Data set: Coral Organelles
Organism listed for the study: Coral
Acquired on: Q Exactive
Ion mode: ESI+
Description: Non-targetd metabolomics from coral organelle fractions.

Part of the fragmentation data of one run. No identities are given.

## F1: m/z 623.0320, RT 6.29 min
269.938  65
289.943  66
290.929  42
291.938  63
311.948  46
331.955  116
351.963  94
353.953  63
393.970  236
395.965  45
413.977  153
415.972  156
455.988  208
457.985  81
475.994  259
477.990  419
478.989  55
540.006  999
541.010  114
558.016  338
559.020  63
623.032  870

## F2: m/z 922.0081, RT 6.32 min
157.107  55
192.067  54
258.886  68
282.766  56
305.240  53
374.953  61
483.933  53
524.051  67
789.989  144
897.534  53
922.011  999

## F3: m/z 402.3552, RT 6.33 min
101.062  43
102.094  52
113.965  43
115.964  47
133.968  60
148.965  53
158.982  43
161.963  41
168.008  43
204.104  42
206.927  45
212.917  45
277.969  47
283.201  48
283.266  999
284.264  295
285.282  43
333.948  50
378.950  60
393.975  48
395.973  50
402.356  151

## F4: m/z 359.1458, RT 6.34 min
105.032  45
117.075  22
128.003  19
137.134  23
149.022  58
151.034  22
163.034  24
163.077  67
194.947  23
196.948  20
245.069  21
256.141  21
256.875  21
270.139  19
291.930  21
303.081  202
314.872  20
317.193  19
359.145  999

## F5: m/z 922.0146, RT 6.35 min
100.949  53
220.960  43
242.862  44
318.845  62
349.046  40
359.103  39
359.146  203
360.144  51
365.132  50
453.062  41
482.768  44
525.107  42
565.971  43
566.129  49
641.250  49
878.144  56
890.366  41
899.786  59
922.015  999

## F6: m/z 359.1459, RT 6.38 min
105.033  7
149.025  184
150.025  19
155.065  11
167.042  13
168.065  5
171.001  6
205.090  5
215.020  7
217.056  10
235.067  6
245.078  32
247.023  10
261.041  6
294.100  6
297.064  6
299.008  5
303.035  10
303.084  243
304.089  31
305.083  10
359.146  999

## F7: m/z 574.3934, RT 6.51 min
104.108  208
132.103  122
133.113  69
205.199  52
228.094  71
258.203  53
283.217  62
297.242  97
305.952  58
307.989  55
315.189  50
330.927  52
335.167  51
335.827  49
354.207  51
383.163  66
407.944  67
441.877  50
490.012  66
574.397  999

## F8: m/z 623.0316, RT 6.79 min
269.937  43
287.946  48
289.945  91
291.938  58
329.957  50
331.953  116
351.960  90
353.953  51
373.965  59
391.974  49
393.970  257
413.977  171
415.971  146
455.987  229
457.982  70
475.994  214
477.988  419
478.986  45
540.006  999
541.011  115
558.016  343
623.032  810

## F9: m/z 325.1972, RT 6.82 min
99.046  81
101.065  103
151.076  67
175.115  122
186.221  351
215.134  72
217.195  107
269.136  163
285.109  74
325.197  999

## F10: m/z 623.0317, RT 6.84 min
245.936  38
269.935  34
289.944  63
291.936  36
331.953  93
333.949  38
351.958  65
353.954  39
393.970  239
395.964  41
413.975  150
415.970  161
455.989  173
457.980  43
475.991  219
477.989  355
478.982  53
540.005  999
541.009  107
558.017  323
559.020  51
623.031  838

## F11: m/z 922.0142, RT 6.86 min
181.089  42
198.865  55
206.957  62
209.014  41
211.089  45
215.961  40
253.042  43
301.083  54
301.143  156
302.251  40
305.989  45
386.229  39
409.014  41
563.340  41
644.009  59
659.991  41
677.994  47
695.037  41
747.953  44
789.986  95
884.039  50
922.017  999

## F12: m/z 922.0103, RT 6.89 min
164.925  50
217.083  50
301.140  153
302.071  42
302.244  73
341.307  46
344.244  49
344.870  46
423.338  46
427.225  54
511.387  42
528.994  44
747.740  41
922.012  999

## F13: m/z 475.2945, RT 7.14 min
135.120  25
147.118  75
161.072  22
175.019  73
251.051  999
252.049  137
253.051  35
269.059  26
285.023  26
307.042  33
307.113  811
308.072  33
308.118  125
309.115  43
362.837  26
363.167  434
363.229  25
364.178  125
365.176  33
419.213  48

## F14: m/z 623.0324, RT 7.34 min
247.931  44
269.935  44
287.946  59
289.945  69
291.938  54
331.951  137
351.958  105
352.941  47
373.963  54
393.969  239
395.963  44
413.975  178
415.972  157
455.985  212
457.983  58
475.994  255
477.989  410
540.005  999
541.006  108
558.015  344
559.016  47
623.033  853

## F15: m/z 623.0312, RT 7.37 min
269.937  55
287.948  56
289.944  81
291.940  50
331.954  107
333.947  46
351.957  100
353.953  58
373.967  39
393.970  229
413.975  141
415.972  149
455.987  219
457.984  76
475.993  186
477.989  427
478.987  46
540.005  999
541.006  103
558.017  310
559.016  58
623.032  910

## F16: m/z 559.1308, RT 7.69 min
167.059  321
184.885  217
223.061  483
224.062  344
225.046  817
226.043  544
227.040  658
286.005  503
286.974  170
287.007  480
287.998  256
299.053  395
300.053  478
301.058  999
301.210  421
302.050  188
355.065  290
356.066  203
357.056  760
358.062  352
359.033  173
361.020  228

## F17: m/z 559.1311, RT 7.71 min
167.050  23
223.060  34
224.060  67
225.058  124
226.039  49
227.022  41
227.045  51
228.036  23
286.014  30
287.004  100
288.011  48
299.063  111
300.062  62
301.059  114
302.068  23
345.002  29
355.077  26
357.070  53
358.072  62
359.026  50
359.074  40
559.129  999

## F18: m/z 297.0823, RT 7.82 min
95.059  56
123.122  44
132.962  64
181.161  48
184.895  47
191.003  56
205.194  47
225.045  463
228.001  44
228.141  50
248.991  47
249.982  54
265.016  247
266.018  92
266.998  735
267.998  279
268.999  67
281.048  100
282.053  77
283.033  999
284.030  307
285.032  130

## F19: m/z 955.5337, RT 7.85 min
135.118  35
159.120  40
175.151  41
183.026  33
213.161  42
215.184  34
267.216  38
270.106  39
286.843  35
289.100  37
299.148  36
307.229  39
359.258  37
381.308  35
423.413  33
566.682  35
653.303  168
654.327  56
705.354  46
794.476  37
827.385  36
955.542  999

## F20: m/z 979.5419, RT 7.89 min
133.102  6
331.229  15
332.232  7
347.096  20
359.256  12
360.259  8
405.139  29
406.140  7
515.255  17
543.302  8
677.315  125
678.320  55
679.325  12
705.348  99
706.348  55
707.344  11
817.490  25
818.482  11
979.542  999

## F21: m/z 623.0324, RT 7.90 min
125.992  46
269.940  66
287.951  45
289.941  80
291.938  48
331.958  155
333.954  45
351.964  99
353.958  45
393.973  209
413.977  127
415.973  173
455.990  208
457.985  61
475.997  218
477.991  377
478.988  44
540.011  999
541.016  149
558.024  336
559.032  57
623.040  853

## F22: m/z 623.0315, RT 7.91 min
289.945  80
291.935  50
311.948  41
329.956  53
331.953  130
333.948  59
351.958  102
353.952  57
393.969  230
395.965  53
413.975  175
415.970  139
455.986  210
457.982  96
475.994  236
477.988  425
478.990  55
540.005  999
541.009  122
558.016  334
559.022  43
623.030  940

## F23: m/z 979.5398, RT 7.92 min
117.060  42
145.102  42
184.892  44
185.053  35
187.117  38
233.055  38
242.857  40
243.182  46
259.204  42
285.222  36
293.155  36
311.108  56
331.236  49
359.132  35
363.279  34
405.139  55
677.311  94
678.317  101
679.310  58
705.346  183
817.490  55
979.544  999

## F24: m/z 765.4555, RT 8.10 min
131.088  50
143.082  46
145.046  43
161.130  65
182.896  45
184.073  466
185.076  45
239.174  78
243.082  146
255.280  47
258.158  41
277.106  45
307.221  78
331.224  58
346.790  48
491.204  57
491.263  212
492.269  90
515.265  330
516.262  77
517.263  116
765.461  999

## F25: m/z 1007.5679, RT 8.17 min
161.096  49
209.118  46
217.071  52
240.872  46
268.201  49
270.937  57
287.837  45
293.180  45
334.236  52
370.985  55
446.713  46
478.952  52
643.217  47
679.312  81
705.333  176
706.352  81
707.347  48
731.361  68
856.968  61
864.001  45
931.710  110
1007.570  999

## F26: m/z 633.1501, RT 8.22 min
223.065  611
224.063  282
225.038  545
225.065  639
227.058  268
270.994  190
285.013  573
287.009  583
299.068  632
300.065  470
301.066  583
302.075  348
303.032  202
329.253  284
355.078  334
356.076  688
357.070  999
358.066  249
359.040  289
359.083  287
361.035  195
372.129  202

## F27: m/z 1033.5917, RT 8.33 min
134.109  31
146.982  25
184.889  29
213.114  33
233.134  26
273.176  32
287.059  26
287.155  26
303.049  30
347.093  53
359.251  62
385.282  38
437.249  26
488.678  29
535.841  25
546.645  26
585.248  28
705.349  105
731.360  80
793.481  65
834.478  34
1033.590  999

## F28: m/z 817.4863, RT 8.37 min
97.030  13
119.087  11
129.067  7
131.086  8
145.101  12
147.115  12
161.133  11
173.135  9
185.037  8
203.053  13
243.084  50
331.229  11
359.262  11
493.287  7
515.260  333
516.263  82
517.267  22
543.290  255
544.246  11
544.294  84
545.299  13
817.486  999

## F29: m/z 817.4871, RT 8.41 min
109.105  41
149.022  38
161.132  56
171.067  48
177.121  39
185.042  43
191.128  43
197.135  52
212.103  41
243.081  117
299.060  49
360.338  63
413.267  42
414.263  50
425.207  52
515.259  407
516.262  93
543.249  57
543.293  396
544.296  145
746.504  60
817.487  999

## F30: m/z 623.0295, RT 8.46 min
269.937  56
287.943  72
289.941  99
290.922  48
331.951  143
351.957  147
353.952  62
373.955  64
393.969  231
413.972  143
415.971  153
416.956  47
455.984  256
457.983  90
475.990  240
477.988  438
478.989  61
540.005  999
541.007  102
558.014  374
559.022  53
623.030  910

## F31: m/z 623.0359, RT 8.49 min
269.936  55
287.949  36
289.941  90
290.926  40
291.937  45
311.943  42
331.953  130
351.958  104
353.955  55
373.963  37
393.967  228
395.966  37
413.975  125
415.965  122
455.986  181
457.982  59
475.991  271
477.985  393
540.003  999
541.005  113
558.014  332
623.030  834

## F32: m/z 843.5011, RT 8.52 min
104.096  42
105.069  77
129.054  64
133.070  44
162.138  51
168.899  46
184.075  106
184.887  44
194.996  80
243.082  83
261.089  42
284.818  120
301.174  46
515.189  61
515.260  474
516.262  95
535.298  53
569.309  266
570.304  50
571.302  54
571.333  58
843.508  999

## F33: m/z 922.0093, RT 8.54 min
162.914  49
175.151  52
217.044  44
230.137  59
284.815  136
293.170  43
305.977  43
321.131  45
355.094  52
373.153  63
421.320  43
431.272  43
480.090  40
532.682  41
579.538  47
840.117  56
922.003  999

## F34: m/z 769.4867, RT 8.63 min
115.043  45
135.119  44
149.090  37
149.138  56
184.069  250
190.899  60
214.982  56
216.924  38
223.062  40
237.216  74
268.108  58
284.808  40
285.810  49
311.248  82
313.265  58
430.293  42
494.276  43
495.289  106
496.300  73
515.250  243
709.138  43
769.488  999

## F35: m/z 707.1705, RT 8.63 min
167.057  23
224.069  38
225.048  29
225.066  52
227.034  20
285.010  33
286.006  20
287.005  18
299.063  80
300.062  49
301.060  47
355.070  78
356.063  32
357.069  58
358.069  30
359.023  37
359.064  25
360.032  27
361.018  18
362.024  29
430.093  16
707.168  999

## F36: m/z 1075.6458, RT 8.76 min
139.039  66
190.902  109
218.961  60
285.820  55
305.002  56
311.243  54
312.248  56
313.257  71
314.275  113
353.776  52
361.006  72
379.227  56
384.737  70
426.748  57
478.750  52
550.514  50
583.258  50
603.177  55
734.479  53
821.415  80
905.418  52
1075.642  999

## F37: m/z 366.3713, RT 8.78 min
107.087  28
116.098  52
179.079  31
191.109  27
214.066  33
284.245  34
284.297  999
285.263  34
285.296  146

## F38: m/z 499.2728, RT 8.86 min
167.106  66
249.195  39
274.140  40
329.177  56
497.402  59
499.274  999

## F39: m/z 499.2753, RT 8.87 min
95.053  86
123.118  50
175.135  66
190.904  53
193.079  50
197.124  50
251.089  58
283.245  46
284.809  88
423.809  48
441.348  55
497.393  298
499.275  999

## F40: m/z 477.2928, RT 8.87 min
147.118  82
161.133  25
177.012  32
253.042  999
254.044  137
271.050  64
307.104  28
309.105  397
310.108  98
365.166  154
366.167  57

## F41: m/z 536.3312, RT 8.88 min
147.118  91
177.010  45
223.063  31
226.039  29
253.042  964
254.045  179
271.058  49
282.283  135
283.274  43
299.308  54
309.104  999
310.108  258
327.112  64
328.115  35
365.166  941
366.169  303
383.177  58
384.164  33
421.229  139
422.244  31
497.287  42
499.269  67

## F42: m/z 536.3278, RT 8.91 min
142.935  46
249.260  53
253.044  715
254.050  166
271.054  120
281.293  64
282.280  629
299.305  111
303.030  50
303.189  47
309.103  906
309.146  62
310.100  151
327.112  56
351.108  53
363.173  58
365.163  999
366.164  111
367.167  46
421.228  117
426.798  49
509.192  47

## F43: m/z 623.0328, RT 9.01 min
289.941  61
290.926  63
291.935  59
311.947  55
329.957  64
331.952  133
349.962  54
351.960  97
353.956  48
393.969  264
395.966  51
413.974  176
415.972  148
455.986  184
457.982  57
475.995  197
477.989  375
540.005  999
541.009  146
558.016  326
559.030  47
623.032  796

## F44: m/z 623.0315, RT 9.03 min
125.989  45
204.976  57
269.935  59
287.943  66
289.943  93
309.952  63
329.955  66
331.951  195
351.960  80
353.952  58
373.966  51
393.971  241
413.977  121
415.971  121
455.988  155
475.992  224
477.988  411
540.006  999
541.009  93
558.016  357
559.021  57
623.031  826

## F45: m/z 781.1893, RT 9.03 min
184.075  36
223.065  43
225.040  24
285.007  59
287.005  31
299.060  80
300.061  68
301.057  36
355.071  150
356.068  123
357.068  145
358.066  45
359.025  82
360.030  56
361.031  38
371.102  41
372.102  38
373.091  45
430.093  26
431.082  28
432.094  25
781.189  999

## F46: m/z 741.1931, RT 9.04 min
149.045  120
167.055  334
168.056  75
225.045  265
226.039  70
239.093  376
240.092  71
281.049  179
285.009  91
299.061  999
300.062  193
301.056  86
341.018  85
344.972  171
345.970  68
355.071  126
356.065  58
359.029  439
360.027  110
361.030  84
415.035  187
417.036  74

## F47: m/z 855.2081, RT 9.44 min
167.053  43
190.904  51
223.064  74
224.064  56
225.060  79
285.009  192
287.009  44
299.059  183
300.063  90
301.054  53
355.069  240
356.066  131
357.070  163
358.070  64
359.028  161
360.027  64
361.024  174
362.024  54
372.098  83
373.096  91
430.089  79
855.209  999

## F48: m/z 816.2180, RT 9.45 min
167.055  566
168.058  140
221.080  184
225.041  288
239.095  946
240.094  160
281.053  119
285.011  519
286.006  207
287.004  148
295.108  140
299.063  999
300.060  142
344.973  207
355.032  117
355.068  979
356.070  408
357.070  238
359.031  519
360.028  159
373.064  135
415.041  167

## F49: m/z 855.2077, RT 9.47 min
167.061  161
184.072  84
190.902  226
208.914  80
223.064  217
224.066  92
285.007  149
286.010  96
299.062  262
300.059  333
301.053  84
355.065  393
356.069  424
357.065  236
358.069  127
359.029  126
360.036  86
361.038  193
371.092  93
429.101  123
431.086  166
855.204  999

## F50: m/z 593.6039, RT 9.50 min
140.064  32
174.988  38
187.105  30
217.029  57
247.032  31
284.957  34
299.140  37
301.075  42
309.325  200
310.227  60
310.310  999
311.311  219
312.320  67
315.132  34
326.957  45
327.337  372
328.336  94
338.331  59
373.167  30
559.366  36

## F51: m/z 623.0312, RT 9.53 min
204.973  48
246.920  48
267.942  46
269.934  46
290.928  59
291.940  79
311.947  72
331.954  162
333.948  57
351.962  80
353.955  76
393.971  307
413.975  155
415.973  154
455.989  157
457.983  92
475.994  235
477.990  396
540.006  999
541.008  129
558.013  275
623.032  846

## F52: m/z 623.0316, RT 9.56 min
125.992  59
204.974  64
247.934  52
287.949  62
289.943  95
291.936  60
331.956  153
351.960  123
353.957  77
391.976  63
393.972  290
413.973  152
415.974  165
455.985  244
456.987  51
457.980  61
475.994  283
477.989  420
540.006  999
541.010  198
558.018  407
623.033  763

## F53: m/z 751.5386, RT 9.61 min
99.045  58
101.025  66
115.106  62
145.052  47
224.090  60
243.039  57
245.037  47
292.113  44
313.266  51
335.207  75
353.180  47
385.084  59
431.958  46
495.285  107
496.287  109
497.311  344
498.313  200
499.322  52
531.464  47
615.549  47
620.412  59
751.537  999

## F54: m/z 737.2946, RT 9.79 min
181.080  74
184.076  54
191.027  54
211.104  61
224.058  60
233.910  54
265.180  61
283.042  50
299.994  49
311.186  50
324.877  49
345.126  60
355.945  60
381.993  60
398.990  55
399.194  55
399.295  52
457.254  253
569.381  999
570.383  304
570.577  52
571.381  96

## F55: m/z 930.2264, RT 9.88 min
158.023  100
207.004  92
217.068  111
223.063  308
239.094  114
300.058  220
302.060  109
336.839  114
355.068  535
356.062  129
357.067  498
358.059  125
359.041  148
360.030  124
361.023  138
371.053  109
429.070  100
431.193  116
437.255  106
489.302  133
742.742  106
930.230  999

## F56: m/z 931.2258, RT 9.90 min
183.155  67
286.007  83
300.058  83
301.072  62
309.132  74
334.978  66
341.015  119
355.070  183
356.068  83
357.073  192
357.206  90
358.064  95
360.025  71
361.024  104
372.100  82
375.094  78
430.085  69
431.077  86
470.105  68
929.115  121
929.221  869
931.222  999

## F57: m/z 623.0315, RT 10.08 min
168.000  89
243.938  83
248.916  93
267.941  93
269.935  116
289.940  113
290.927  108
329.954  100
331.955  191
351.960  131
393.969  335
395.961  104
413.973  266
415.969  123
455.983  181
475.990  201
477.990  504
540.010  999
541.016  105
558.017  296
602.028  93
623.030  869

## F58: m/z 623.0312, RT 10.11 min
158.964  95
230.923  81
290.928  78
331.954  169
352.943  101
353.947  111
373.963  127
393.961  209
395.956  145
413.961  88
415.965  167
417.953  82
455.988  312
457.976  91
475.991  322
476.995  103
477.997  226
478.991  118
540.008  999
541.023  152
558.011  258
623.032  987

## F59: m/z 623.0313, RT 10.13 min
132.988  81
206.959  99
247.929  95
287.956  85
289.940  120
331.951  137
351.955  139
352.938  103
353.953  106
393.969  173
413.978  140
415.975  344
455.983  337
457.974  86
475.993  489
477.990  448
478.966  107
494.006  153
540.005  999
541.006  204
558.022  410
623.031  749

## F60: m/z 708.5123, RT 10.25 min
211.100  43
315.192  49
337.001  50
383.141  75
439.201  444
441.205  57
495.190  59
495.266  825
496.161  45
496.262  228
537.241  42
551.326  836
552.328  435
553.325  131
591.501  46
607.393  999
608.390  409
609.370  59
609.409  74
663.451  545
664.460  286
665.463  51

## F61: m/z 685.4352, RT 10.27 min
685.435  999

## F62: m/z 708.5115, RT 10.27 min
383.140  26
439.200  167
440.204  44
495.190  37
495.264  986
496.268  343
497.271  62
551.327  999
552.329  369
553.331  48
607.390  638
608.396  232
609.399  55
663.455  285
664.456  140
665.454  56

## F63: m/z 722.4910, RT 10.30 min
439.206  37
495.189  28
495.269  193
496.277  49
551.268  30
551.328  242
552.334  79
553.339  27
607.392  122
608.400  77
609.401  37
663.453  45
664.466  40
685.323  41
685.436  999
686.434  26
